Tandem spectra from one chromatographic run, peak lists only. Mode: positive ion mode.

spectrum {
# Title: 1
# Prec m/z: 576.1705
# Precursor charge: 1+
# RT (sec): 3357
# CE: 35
m/z,Relative [%]
255.0532,4.6
359.2990,3.3
362.3531,2.1
376.9774,3.3
394.3738,12.3
395.1015,100.0
396.0950,15.1
397.0477,27.7
405.1849,7.9
414.1561,21.0
414.8508,4.3
486.9733,10.4
496.1006,59.2
496.7328,5.2
553.0914,8.0
558.9549,2.4
560.0572,14.3
560.6964,37.1
}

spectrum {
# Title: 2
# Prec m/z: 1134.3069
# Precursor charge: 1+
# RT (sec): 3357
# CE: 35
m/z,Relative [%]
361.2490,48.2
565.6118,29.0
790.2451,31.7
874.9834,26.3
892.1602,23.8
926.8517,42.7
971.2379,45.5
986.3672,97.1
1099.9702,100.0
}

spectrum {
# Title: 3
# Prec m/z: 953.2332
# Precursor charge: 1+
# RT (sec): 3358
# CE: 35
m/z,Relative [%]
308.2383,33.1
359.6655,38.4
432.9777,58.7
519.3567,38.8
520.9352,81.9
552.1258,61.5
669.4209,88.6
742.5385,55.4
747.4283,61.7
759.4880,31.1
772.4094,36.8
775.8738,32.6
777.4970,70.7
905.2379,35.9
934.3381,67.8
935.3157,100.0
}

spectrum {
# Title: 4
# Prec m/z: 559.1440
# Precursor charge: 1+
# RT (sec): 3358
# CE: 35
m/z,Relative [%]
219.9428,4.2
293.1322,25.7
310.2402,5.6
311.1550,11.3
395.1624,100.0
455.2203,18.4
477.0797,7.5
477.7931,4.9
485.9859,4.6
489.5182,5.3
499.2777,5.7
514.3990,7.0
523.5496,6.6
530.3572,4.2
533.5135,4.3
540.6442,23.2
541.3526,20.5
549.9943,4.6
}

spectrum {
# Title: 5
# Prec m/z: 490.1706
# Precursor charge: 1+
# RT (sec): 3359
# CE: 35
m/z,Relative [%]
146.9306,20.9
271.0628,10.7
272.1017,19.3
308.2265,2.4
308.9952,32.5
310.1770,2.5
343.2096,100.0
361.0941,4.7
369.0111,2.6
397.2039,2.3
472.1544,14.5
473.2674,5.7
}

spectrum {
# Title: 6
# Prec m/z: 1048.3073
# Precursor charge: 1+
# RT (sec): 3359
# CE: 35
m/z,Relative [%]
470.9993,19.2
505.2139,22.5
550.6136,50.6
560.4338,50.8
625.2116,42.5
828.0234,50.6
864.9982,14.2
871.9915,42.5
886.3116,100.0
915.2886,38.9
944.1674,17.6
962.6135,72.4
988.5707,52.6
1004.3425,20.9
1012.2880,52.2
1030.5594,57.3
}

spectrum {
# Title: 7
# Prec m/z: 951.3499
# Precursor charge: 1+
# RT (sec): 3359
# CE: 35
m/z,Relative [%]
271.1353,23.7
345.1262,1.3
349.2611,4.0
432.9960,10.4
519.1581,100.0
561.2107,2.1
609.2376,1.5
679.2955,1.1
679.9582,1.7
685.3201,9.3
703.2375,9.9
759.0625,2.0
817.9436,1.2
870.7702,2.5
907.1880,1.4
915.3108,1.3
919.4876,1.5
933.4223,11.3
}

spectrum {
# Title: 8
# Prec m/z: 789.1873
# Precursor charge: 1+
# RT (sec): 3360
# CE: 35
m/z,Relative [%]
231.0082,11.8
271.0609,10.2
287.0925,53.9
288.0359,40.1
289.0378,16.5
377.0184,19.0
395.1299,100.0
424.9010,15.3
541.1206,11.2
607.1177,25.1
625.1439,24.6
685.1816,26.1
716.4999,8.0
727.0003,39.3
744.8661,8.9
753.1626,63.4
770.7256,15.2
771.3871,20.2
}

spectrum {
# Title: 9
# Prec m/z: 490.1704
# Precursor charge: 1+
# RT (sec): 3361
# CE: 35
m/z,Relative [%]
146.9703,26.2
181.1319,1.7
240.1419,1.6
258.2776,1.3
271.0644,16.7
272.1227,21.8
308.3066,8.6
308.9317,49.4
343.1654,100.0
361.1412,4.4
369.1295,1.3
397.3215,3.0
471.5630,2.7
472.2320,15.1
473.1341,5.4
}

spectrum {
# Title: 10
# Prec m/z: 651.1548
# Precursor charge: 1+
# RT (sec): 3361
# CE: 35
m/z,Relative [%]
271.0692,100.0
403.1327,2.0
433.1212,4.8
475.1096,2.5
519.0665,65.0
565.0929,5.2
632.1831,1.1
633.2723,1.0
}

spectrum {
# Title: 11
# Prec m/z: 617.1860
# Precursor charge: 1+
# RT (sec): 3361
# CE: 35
m/z,Relative [%]
229.2538,2.6
301.1639,5.8
315.0797,2.9
436.4940,6.6
450.8442,2.7
452.0312,3.0
499.4931,4.1
531.3743,5.3
535.0989,4.2
545.2759,3.7
551.5054,2.8
571.1224,5.7
572.1968,8.3
573.3147,17.4
581.2462,3.9
585.3145,5.9
589.3407,8.1
599.1319,100.0
}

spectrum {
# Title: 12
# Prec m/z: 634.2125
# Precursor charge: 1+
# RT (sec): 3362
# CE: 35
m/z,Relative [%]
270.8236,9.0
288.8734,5.7
291.1754,17.4
313.0690,5.9
314.0791,8.2
315.1309,11.0
316.1580,11.0
331.1024,13.5
332.1177,3.7
395.1580,6.7
452.3893,4.9
452.9963,55.6
551.4465,8.2
590.2670,9.9
598.6296,7.4
601.1411,5.0
615.2139,30.4
616.3519,100.0
}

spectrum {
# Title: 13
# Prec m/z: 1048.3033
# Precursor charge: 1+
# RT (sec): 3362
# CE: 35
m/z,Relative [%]
519.5258,75.5
526.6019,46.2
623.6594,32.2
629.2770,73.7
739.3364,70.2
883.4042,34.0
886.3926,100.0
901.3688,27.1
945.5028,25.3
1004.2677,28.8
1011.3115,14.9
1029.7102,14.8
1030.4617,18.3
}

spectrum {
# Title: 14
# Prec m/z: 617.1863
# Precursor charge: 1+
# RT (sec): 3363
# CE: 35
m/z,Relative [%]
284.9844,4.7
315.2051,2.8
425.1822,3.4
450.4218,2.4
452.3309,3.3
455.2822,2.8
474.2206,2.5
482.5854,2.5
527.1740,3.1
537.4083,3.8
555.4799,6.9
569.0457,3.6
572.8824,18.5
573.5045,8.9
581.2630,12.8
588.7936,3.6
599.2714,100.0
607.8581,5.8
}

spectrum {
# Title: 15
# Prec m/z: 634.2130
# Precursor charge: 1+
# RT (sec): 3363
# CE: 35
m/z,Relative [%]
287.0400,5.1
291.0234,17.8
315.2194,9.0
315.9910,10.5
331.2534,11.7
332.2139,6.8
396.1198,4.7
417.0158,6.7
452.8080,100.0
505.1187,5.5
539.1926,10.6
552.7901,5.0
572.5624,7.2
598.1548,6.1
600.7697,6.0
615.3957,27.7
616.3275,83.4
622.1465,5.6
}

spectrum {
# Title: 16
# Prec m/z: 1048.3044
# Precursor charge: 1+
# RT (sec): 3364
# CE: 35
m/z,Relative [%]
358.9462,100.0
520.7356,41.3
544.8024,47.9
578.6577,54.5
703.1774,61.1
727.2326,52.6
737.4778,81.5
777.5236,90.3
848.7441,38.5
850.1896,61.1
868.4003,54.5
886.4098,58.5
931.2260,73.8
931.8346,86.8
995.7509,58.2
1030.0149,44.7
}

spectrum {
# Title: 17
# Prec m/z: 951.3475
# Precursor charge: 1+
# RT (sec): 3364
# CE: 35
m/z,Relative [%]
271.0537,38.2
301.1637,1.0
349.0092,4.5
349.6904,1.8
433.0685,7.1
483.0580,1.7
519.1345,100.0
627.3361,1.3
685.4949,5.9
703.3262,16.5
726.8935,1.6
740.9844,1.3
918.8427,1.2
933.2410,6.5
}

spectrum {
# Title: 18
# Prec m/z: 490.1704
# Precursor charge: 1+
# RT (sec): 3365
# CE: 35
m/z,Relative [%]
147.9646,4.1
240.1934,5.5
271.1674,14.6
273.1077,10.2
285.1891,4.3
308.9041,9.5
343.1914,44.8
344.2770,100.0
358.8113,3.6
360.3967,3.7
361.2435,3.4
362.2705,7.2
445.6815,3.6
447.3620,4.9
472.7618,10.8
473.3664,57.5
474.3334,8.5
481.4704,3.1
}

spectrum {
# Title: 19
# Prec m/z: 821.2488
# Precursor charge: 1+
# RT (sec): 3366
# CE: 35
m/z,Relative [%]
271.0299,94.0
313.2249,1.9
433.0750,10.2
475.1982,3.6
501.2299,1.4
515.0302,1.0
519.1143,100.0
533.1141,1.1
555.3319,1.4
573.2601,6.5
735.2008,2.6
777.3103,1.2
803.0714,2.7
}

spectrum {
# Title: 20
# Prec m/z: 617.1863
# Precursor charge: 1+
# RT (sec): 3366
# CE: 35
m/z,Relative [%]
303.2634,1.7
315.0662,3.2
341.3871,2.4
386.2928,1.6
387.2869,2.6
401.2571,1.7
437.3163,3.2
455.3517,3.7
463.5484,1.8
536.0830,1.9
539.5464,1.9
571.3417,11.3
573.3221,13.9
580.5036,3.7
581.2800,6.2
589.3785,2.0
594.4473,1.9
599.1240,100.0
}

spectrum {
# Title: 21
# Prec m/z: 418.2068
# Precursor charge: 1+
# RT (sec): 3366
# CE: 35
m/z,Relative [%]
126.9198,25.3
135.0858,61.9
136.9805,5.3
144.9189,10.5
152.0107,10.7
213.0199,7.3
229.8107,6.7
230.9577,100.0
248.9477,67.7
284.1149,52.3
355.2698,4.6
365.1596,4.5
373.3005,22.2
382.2231,5.7
390.1259,9.6
399.3099,9.8
400.2902,15.0
401.1919,19.1
}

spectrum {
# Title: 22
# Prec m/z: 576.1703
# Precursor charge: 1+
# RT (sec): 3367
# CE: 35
m/z,Relative [%]
395.1171,100.0
556.6127,1.2
557.6917,9.6
558.4985,39.7
}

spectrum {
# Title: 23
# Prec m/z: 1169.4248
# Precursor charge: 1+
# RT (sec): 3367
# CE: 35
m/z,Relative [%]
378.8314,2.9
519.1010,100.0
597.3331,4.4
615.2112,6.5
637.5769,2.8
655.3193,6.4
672.9064,8.1
673.5656,6.1
715.2784,7.8
767.2811,5.2
863.3268,3.2
903.2631,20.7
920.7709,19.7
921.3914,71.9
1007.2467,2.9
1083.0895,3.4
1107.1633,3.7
1151.2946,29.6
}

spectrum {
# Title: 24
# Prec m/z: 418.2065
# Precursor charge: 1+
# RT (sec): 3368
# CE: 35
m/z,Relative [%]
126.9480,30.2
135.1082,83.2
144.9927,33.9
151.8920,6.9
152.9300,6.8
212.8699,5.6
231.0586,100.0
248.9361,95.8
284.0281,72.5
337.2765,6.1
355.1360,10.5
365.1192,8.8
373.3758,11.3
383.0826,22.6
395.7280,5.5
400.2096,18.8
401.1926,16.4
402.9744,4.8
}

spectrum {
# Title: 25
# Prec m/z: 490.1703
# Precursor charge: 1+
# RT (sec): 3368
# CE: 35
m/z,Relative [%]
271.0189,12.5
272.0501,7.1
272.9826,12.0
285.1787,4.6
309.0428,6.5
329.1731,5.7
343.2194,23.1
344.2078,100.0
346.1804,4.1
362.1075,12.5
370.3021,3.9
372.1513,10.0
398.0885,4.6
417.2330,5.2
441.2696,4.8
472.4566,5.7
473.1914,48.1
474.1098,7.4
}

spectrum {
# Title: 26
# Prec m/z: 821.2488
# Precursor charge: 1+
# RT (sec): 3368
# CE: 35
m/z,Relative [%]
267.2270,1.0
271.0272,81.1
313.0575,2.7
367.1636,1.5
379.2523,1.0
433.0880,10.0
475.0992,2.6
501.3720,1.1
519.1010,100.0
555.2672,1.7
573.2975,7.8
735.0694,1.4
803.1512,4.9
}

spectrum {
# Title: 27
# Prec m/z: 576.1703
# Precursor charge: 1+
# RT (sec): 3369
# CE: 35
m/z,Relative [%]
231.1169,1.5
255.1415,1.0
359.2051,1.8
394.0001,3.2
395.0366,100.0
413.3327,1.4
531.1948,1.3
541.0258,1.1
557.4288,12.5
558.5248,40.3
}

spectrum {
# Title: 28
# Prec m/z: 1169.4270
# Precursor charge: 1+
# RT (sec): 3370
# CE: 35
m/z,Relative [%]
433.1804,6.2
519.1380,100.0
543.2249,3.4
561.3713,8.6
571.1152,2.5
655.2128,10.7
673.4082,6.9
731.3021,2.8
767.1467,9.1
835.3011,2.5
885.2955,3.1
903.0842,9.3
921.1786,67.5
1039.1573,2.6
1106.4937,2.3
1107.1549,5.5
1150.2036,2.5
1151.4280,10.6
}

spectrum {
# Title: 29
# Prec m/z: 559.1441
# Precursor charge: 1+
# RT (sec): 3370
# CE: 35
m/z,Relative [%]
293.0018,28.3
293.8103,19.0
312.2125,21.8
379.0760,24.1
387.4383,20.9
395.1739,19.1
396.1058,68.8
441.3665,28.3
451.6573,26.7
503.4743,18.7
507.1273,31.4
516.2028,20.4
519.4210,25.1
524.2228,27.1
529.2302,26.0
541.1732,63.7
542.2643,88.8
543.3541,100.0
}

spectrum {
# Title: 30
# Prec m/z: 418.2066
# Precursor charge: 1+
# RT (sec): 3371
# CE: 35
m/z,Relative [%]
126.8499,32.7
129.0085,5.0
135.0886,72.9
145.0397,18.3
152.1123,11.3
153.1068,4.2
212.9860,9.4
230.9575,100.0
248.0636,14.2
248.9971,78.3
284.1334,52.1
355.3492,6.8
365.0945,6.3
373.1100,5.0
382.9964,14.9
386.9279,4.2
400.4141,24.9
404.3646,5.3
}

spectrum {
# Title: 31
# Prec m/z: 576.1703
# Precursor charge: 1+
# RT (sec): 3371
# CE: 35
m/z,Relative [%]
164.9571,1.6
231.1356,1.8
290.8814,1.2
359.0044,1.3
395.0078,100.0
487.4146,1.4
530.1491,1.2
539.2656,1.4
557.4167,7.4
558.4056,37.4
566.8351,1.1
}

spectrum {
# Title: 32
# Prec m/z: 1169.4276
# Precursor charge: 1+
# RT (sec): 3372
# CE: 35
m/z,Relative [%]
348.8457,2.8
379.0749,2.9
475.0837,2.2
501.3508,2.8
519.1152,100.0
561.1397,6.5
597.3198,2.9
655.4317,9.3
673.2421,19.5
749.3297,2.3
767.2751,9.8
902.7014,5.8
903.3126,13.8
921.3566,68.8
945.0735,2.5
1107.4746,3.1
1133.6775,2.5
1151.3278,14.6
}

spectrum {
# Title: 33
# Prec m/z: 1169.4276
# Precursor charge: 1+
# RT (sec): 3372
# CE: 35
m/z,Relative [%]
475.9606,9.0
519.2339,60.9
520.2480,42.4
544.1202,9.1
644.3354,17.8
656.6573,8.9
674.5229,17.6
768.1161,9.0
903.4177,8.6
904.4408,12.4
921.5962,53.1
922.3378,100.0
940.1908,13.7
945.5656,12.9
1058.6262,10.9
1134.0735,21.9
1134.6877,13.6
1152.2578,39.6
}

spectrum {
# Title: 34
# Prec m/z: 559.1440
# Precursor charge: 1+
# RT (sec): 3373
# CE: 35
m/z,Relative [%]
248.2007,21.4
292.9761,12.3
294.1002,21.9
310.3015,15.1
311.2444,22.6
312.0600,14.1
396.1783,13.3
427.3159,10.8
441.1627,10.2
478.9227,10.4
491.7441,10.1
499.0950,17.5
502.8436,10.3
515.2938,27.1
529.8995,20.7
540.9894,44.8
542.4592,100.0
550.3661,10.7
}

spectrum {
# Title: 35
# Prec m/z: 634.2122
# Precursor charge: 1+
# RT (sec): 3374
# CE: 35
m/z,Relative [%]
269.2684,16.0
287.2322,9.8
294.9758,5.8
313.2385,53.3
314.2879,12.6
315.1883,34.8
316.2542,11.8
331.1910,100.0
332.0987,20.7
434.0228,4.9
452.2798,27.1
453.1066,39.7
571.0710,5.6
572.3834,6.6
589.3026,20.6
598.1137,8.3
615.2347,98.6
616.3012,83.9
}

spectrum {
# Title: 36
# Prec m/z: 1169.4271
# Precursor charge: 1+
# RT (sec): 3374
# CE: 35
m/z,Relative [%]
385.4645,18.8
519.2134,85.9
520.0729,37.6
560.8852,11.0
655.4152,15.4
656.5261,17.8
674.3669,19.8
820.1821,11.2
879.2729,13.5
903.1423,16.5
904.0715,8.9
921.6337,29.2
922.3330,100.0
1024.3611,14.6
1095.4246,8.9
1108.0336,11.2
1115.8198,13.3
1152.2914,60.2
}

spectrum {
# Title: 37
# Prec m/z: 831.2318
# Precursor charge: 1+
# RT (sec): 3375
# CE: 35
m/z,Relative [%]
271.0085,100.0
295.1936,1.2
301.1567,1.5
313.1312,2.3
367.3188,1.9
433.0273,5.3
475.0827,2.2
501.2496,2.5
519.0839,85.8
525.2368,1.1
543.1337,1.6
547.1833,4.9
560.9794,1.1
565.2488,7.1
583.0926,10.6
744.9128,3.6
795.2004,3.6
813.0569,16.8
}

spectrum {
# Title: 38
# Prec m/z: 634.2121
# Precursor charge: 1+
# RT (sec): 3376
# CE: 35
m/z,Relative [%]
255.1462,100.0
271.1272,41.6
313.3217,11.2
314.3169,17.4
315.1152,22.3
316.2341,14.9
317.1882,8.3
331.0594,16.0
332.3386,21.7
333.2348,27.7
503.2418,29.7
555.4493,9.9
563.2482,9.7
599.2753,7.2
600.3077,7.1
617.0707,61.1
617.9628,12.4
618.6014,9.7
}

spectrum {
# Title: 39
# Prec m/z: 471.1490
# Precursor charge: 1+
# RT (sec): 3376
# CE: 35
m/z,Relative [%]
181.1094,24.0
195.0023,18.8
201.0073,24.7
270.9858,23.1
289.1467,16.4
295.1146,17.7
341.0138,16.5
365.0726,20.2
368.2167,17.8
369.8188,18.0
387.0133,15.7
411.2743,28.3
422.2194,17.2
425.1320,25.1
427.2394,41.8
434.0549,24.2
452.6825,68.7
453.3476,100.0
}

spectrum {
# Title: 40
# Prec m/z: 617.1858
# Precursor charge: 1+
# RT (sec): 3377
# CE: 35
m/z,Relative [%]
244.0935,9.5
301.1757,7.0
376.2452,8.5
383.8010,18.0
450.2442,7.9
471.1981,7.8
483.3564,11.4
484.0591,15.2
510.3910,6.6
528.2455,11.1
536.9507,12.0
540.7719,6.2
554.5482,6.4
572.1060,19.7
586.0203,7.3
587.1692,22.2
596.4138,12.1
600.2188,100.0
}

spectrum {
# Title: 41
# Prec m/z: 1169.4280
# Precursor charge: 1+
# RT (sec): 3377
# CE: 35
m/z,Relative [%]
337.1186,8.1
433.1976,17.9
484.1074,7.8
519.0648,85.1
520.1768,61.9
562.1161,8.7
627.0691,14.0
656.3400,13.8
673.4764,14.9
674.4776,9.8
750.0295,15.6
921.0513,18.2
922.2220,100.0
941.8293,7.5
1084.3496,7.2
1110.2151,7.5
1134.1771,11.8
1152.4581,12.0
}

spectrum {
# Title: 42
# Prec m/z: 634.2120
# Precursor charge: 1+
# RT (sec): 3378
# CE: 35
m/z,Relative [%]
255.0416,20.3
271.3007,35.8
314.1269,28.5
316.2928,11.1
317.3624,16.4
331.2295,34.9
332.2568,28.9
333.1362,20.3
349.2194,25.6
365.8483,36.1
450.8829,8.5
468.4362,14.3
480.9445,8.1
503.0368,33.9
573.3770,13.5
589.4725,8.9
599.3813,10.0
617.1959,100.0
}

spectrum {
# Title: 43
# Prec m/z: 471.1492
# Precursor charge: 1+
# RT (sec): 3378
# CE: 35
m/z,Relative [%]
197.1941,3.2
270.8773,5.1
288.1270,7.0
289.0161,5.1
291.1305,2.8
318.3840,2.3
332.2594,2.8
349.7549,2.5
367.2604,4.2
373.0465,4.2
378.9381,3.6
434.3328,2.6
439.3467,2.3
441.0962,2.7
449.1777,3.4
452.9610,100.0
454.1547,8.6
462.7591,3.5
}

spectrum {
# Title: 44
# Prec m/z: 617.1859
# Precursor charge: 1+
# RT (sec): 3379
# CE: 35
m/z,Relative [%]
249.0564,10.2
326.3774,8.3
378.1793,6.4
437.2092,14.7
448.3291,7.9
452.3773,9.8
454.0420,13.2
485.8671,7.1
487.5054,9.5
495.2208,7.5
544.1400,9.4
556.8189,8.3
558.3145,38.0
564.9318,11.2
572.5125,23.6
587.5679,15.1
600.3018,100.0
604.3448,5.6
}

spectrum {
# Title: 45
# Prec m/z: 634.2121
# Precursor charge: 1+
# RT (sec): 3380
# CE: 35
m/z,Relative [%]
255.0565,35.4
271.2108,34.0
288.3088,15.5
301.1569,13.6
313.1382,14.5
315.2872,40.8
316.1569,36.0
317.1224,15.6
331.2994,22.3
332.1762,62.5
333.2053,14.2
452.3015,19.1
453.4293,50.4
454.2552,21.2
503.1063,23.4
598.3786,15.4
616.3335,83.5
617.2501,100.0
}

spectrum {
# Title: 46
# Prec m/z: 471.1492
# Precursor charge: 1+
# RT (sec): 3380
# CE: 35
m/z,Relative [%]
145.0339,2.1
270.9839,12.6
289.0297,7.9
290.9729,1.1
307.1515,3.3
410.9861,1.2
434.4441,3.2
435.1698,4.7
451.0250,1.2
452.4412,24.8
453.0585,100.0
453.9545,1.6
}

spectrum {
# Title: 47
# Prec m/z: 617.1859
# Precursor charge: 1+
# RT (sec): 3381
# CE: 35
m/z,Relative [%]
271.3201,24.3
332.3472,16.3
411.0758,29.2
426.1406,11.4
432.0277,14.5
449.0484,14.9
464.4033,17.8
471.2432,19.9
479.3428,11.2
527.7152,27.5
536.8084,29.1
551.5121,14.5
558.3234,20.1
561.5157,23.0
572.3763,29.0
590.2062,19.5
600.2662,100.0
601.1840,10.0
}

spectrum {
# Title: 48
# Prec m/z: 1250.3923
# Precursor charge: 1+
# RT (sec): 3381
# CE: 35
m/z,Relative [%]
795.4857,56.3
1009.4888,100.0
1234.9362,86.6
}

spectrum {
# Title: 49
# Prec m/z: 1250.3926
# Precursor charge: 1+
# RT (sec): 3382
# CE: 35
m/z,Relative [%]
1088.4192,35.7
1206.2371,41.3
1222.3025,100.0
}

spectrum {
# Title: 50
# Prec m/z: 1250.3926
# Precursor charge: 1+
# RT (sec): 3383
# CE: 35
m/z,Relative [%]
1027.7531,100.0
1146.7622,60.6
1232.3497,92.3
}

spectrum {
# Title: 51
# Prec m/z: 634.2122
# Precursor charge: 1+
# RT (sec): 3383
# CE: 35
m/z,Relative [%]
271.0606,3.3
308.8159,2.0
453.1233,14.0
454.1370,1.9
463.1288,8.4
472.1124,33.1
472.9934,1.7
491.0671,4.9
523.1135,5.1
545.1893,17.1
553.0290,8.9
554.0959,100.0
554.7714,1.6
595.0928,2.0
605.3163,1.5
615.1770,2.3
617.1458,1.5
618.6253,3.9
}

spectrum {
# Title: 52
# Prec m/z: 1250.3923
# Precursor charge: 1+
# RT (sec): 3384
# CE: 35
m/z,Relative [%]
591.6779,100.0
1206.4476,74.0
}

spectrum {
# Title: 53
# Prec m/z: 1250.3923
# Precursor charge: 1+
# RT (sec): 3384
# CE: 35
m/z,Relative [%]
602.7181,42.9
612.9033,42.1
862.4506,41.9
875.1385,36.7
1002.6146,100.0
}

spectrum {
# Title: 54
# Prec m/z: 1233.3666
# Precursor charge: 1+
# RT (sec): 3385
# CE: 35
m/z,Relative [%]
803.4648,100.0
1022.4663,85.8
}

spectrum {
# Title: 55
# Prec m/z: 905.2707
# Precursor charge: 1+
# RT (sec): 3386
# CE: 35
m/z,Relative [%]
255.1799,9.1
272.7607,7.2
291.2337,15.7
381.2134,4.4
414.7888,4.8
435.0174,8.8
453.1506,100.0
529.0526,4.2
599.3856,8.6
657.4351,7.8
705.1133,6.9
723.2429,9.8
740.6212,10.1
741.2888,15.4
861.4534,4.2
869.2197,7.8
876.2722,12.8
887.1348,30.9
}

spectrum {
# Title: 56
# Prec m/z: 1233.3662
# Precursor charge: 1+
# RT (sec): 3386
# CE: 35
m/z,Relative [%]
887.0476,52.2
1215.4117,100.0
}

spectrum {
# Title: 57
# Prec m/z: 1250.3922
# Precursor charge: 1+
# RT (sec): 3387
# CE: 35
m/z,Relative [%]
427.2458,33.4
737.6941,33.2
1207.5802,61.4
1215.3759,100.0
}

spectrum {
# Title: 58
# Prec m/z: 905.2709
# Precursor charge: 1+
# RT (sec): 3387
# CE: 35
m/z,Relative [%]
255.0194,5.9
271.0289,5.4
291.1077,5.8
309.0186,10.7
417.1827,2.9
435.1210,17.2
453.2205,100.0
541.3901,4.5
579.1162,4.1
598.6467,3.8
599.2772,10.4
642.8975,2.8
723.2480,2.6
741.0292,19.0
743.1245,3.3
760.6344,4.5
868.9212,5.9
887.0601,30.5
}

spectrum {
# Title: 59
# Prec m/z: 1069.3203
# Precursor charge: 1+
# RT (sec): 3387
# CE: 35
m/z,Relative [%]
539.6935,100.0
569.1091,32.3
755.6044,26.2
1010.1218,26.1
}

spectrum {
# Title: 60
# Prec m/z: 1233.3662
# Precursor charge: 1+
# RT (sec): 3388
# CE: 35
m/z,Relative [%]
576.9841,100.0
978.4397,95.3
}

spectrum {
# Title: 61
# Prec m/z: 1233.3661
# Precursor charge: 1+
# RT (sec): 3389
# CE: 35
m/z,Relative [%]
1189.3198,100.0
}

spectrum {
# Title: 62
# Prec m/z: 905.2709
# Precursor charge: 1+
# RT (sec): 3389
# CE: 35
m/z,Relative [%]
271.2560,4.1
291.0898,11.0
309.1706,10.7
380.9749,5.6
399.3234,15.8
417.3450,16.0
435.0670,23.5
452.9572,100.0
463.2009,3.0
559.0010,3.2
599.3344,7.5
723.0831,4.2
725.2876,5.8
741.4864,13.7
784.8553,3.0
868.6125,12.8
869.2929,9.3
887.1099,27.5
}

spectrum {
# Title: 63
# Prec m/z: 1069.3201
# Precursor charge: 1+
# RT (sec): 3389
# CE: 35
m/z,Relative [%]
1051.3459,100.0
}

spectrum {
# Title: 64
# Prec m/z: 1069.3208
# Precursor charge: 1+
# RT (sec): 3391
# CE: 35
m/z,Relative [%]
992.3093,71.8
1025.5002,100.0
}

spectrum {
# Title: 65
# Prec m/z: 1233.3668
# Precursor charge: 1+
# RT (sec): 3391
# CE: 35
m/z,Relative [%]
983.2950,100.0
}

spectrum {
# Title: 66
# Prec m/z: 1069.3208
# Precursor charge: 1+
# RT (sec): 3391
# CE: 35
m/z,Relative [%]
523.3566,100.0
656.4225,69.5
891.7400,95.3
}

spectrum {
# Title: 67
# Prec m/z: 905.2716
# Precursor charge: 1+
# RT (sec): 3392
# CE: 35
m/z,Relative [%]
291.3510,33.1
291.9636,60.5
308.7280,15.5
310.2861,40.3
334.3736,48.7
380.3839,22.7
453.2513,100.0
454.1103,93.3
516.1321,16.5
599.2031,34.2
600.0188,39.2
639.7336,16.5
689.7263,41.2
740.8513,48.2
752.7779,20.7
761.2156,10.2
761.9443,11.3
870.4901,12.4
}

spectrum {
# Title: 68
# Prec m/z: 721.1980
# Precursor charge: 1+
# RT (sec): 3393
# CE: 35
m/z,Relative [%]
271.0929,100.0
313.1315,1.5
433.0919,4.3
473.2271,3.2
475.1540,3.0
501.2015,1.5
519.1154,44.3
635.0679,7.9
703.2198,1.9
}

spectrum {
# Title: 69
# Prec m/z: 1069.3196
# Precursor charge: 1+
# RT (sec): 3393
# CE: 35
m/z,Relative [%]
583.5643,59.0
601.4617,33.8
906.5369,100.0
}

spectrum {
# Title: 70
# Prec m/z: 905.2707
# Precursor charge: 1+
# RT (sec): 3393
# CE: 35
m/z,Relative [%]
309.0797,35.9
435.4642,23.4
453.2661,100.0
454.2949,82.6
538.4219,16.1
599.1023,90.0
599.9936,49.1
699.2111,35.5
724.2639,13.1
741.5309,17.6
786.0607,25.1
852.4813,38.6
870.5699,26.6
887.0226,14.6
888.3029,31.1
}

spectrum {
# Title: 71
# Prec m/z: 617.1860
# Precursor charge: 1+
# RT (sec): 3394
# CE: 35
m/z,Relative [%]
269.9781,45.4
303.2231,97.7
543.5808,64.1
574.3643,82.6
601.4779,100.0
602.5248,68.5
}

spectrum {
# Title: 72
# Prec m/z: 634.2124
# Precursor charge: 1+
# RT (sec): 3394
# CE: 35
m/z,Relative [%]
270.8689,3.0
291.1622,2.8
390.3061,3.9
453.0502,10.1
453.8531,2.8
454.9047,6.2
463.0826,11.7
472.2588,35.5
473.0027,2.2
490.9564,6.9
523.0706,2.9
532.3864,2.1
545.1072,20.6
553.0411,8.6
554.0605,100.0
569.6437,2.3
618.3643,3.9
619.1292,2.2
}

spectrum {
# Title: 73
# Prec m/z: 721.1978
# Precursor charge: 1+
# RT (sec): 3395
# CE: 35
m/z,Relative [%]
271.0292,100.0
313.1078,1.4
433.0806,3.7
473.2154,3.7
475.0989,2.9
501.1943,1.5
519.1108,42.2
635.0237,8.5
676.9686,1.1
703.2051,1.6
}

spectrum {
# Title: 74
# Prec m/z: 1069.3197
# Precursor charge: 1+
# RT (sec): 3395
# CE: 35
m/z,Relative [%]
718.3364,74.7
817.3091,100.0
1051.8728,87.2
}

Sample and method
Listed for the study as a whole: Petroselinum crispum, blank sample
Mass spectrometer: LTQ-FT (Thermo Fisher Scientific)
Run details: cultivar: Paramount; tissue: shoot; organism: Petroselinum crispum; treatment: greenhouse grown, 34S labeled
Study: LC-MS analysis of parsley
Repository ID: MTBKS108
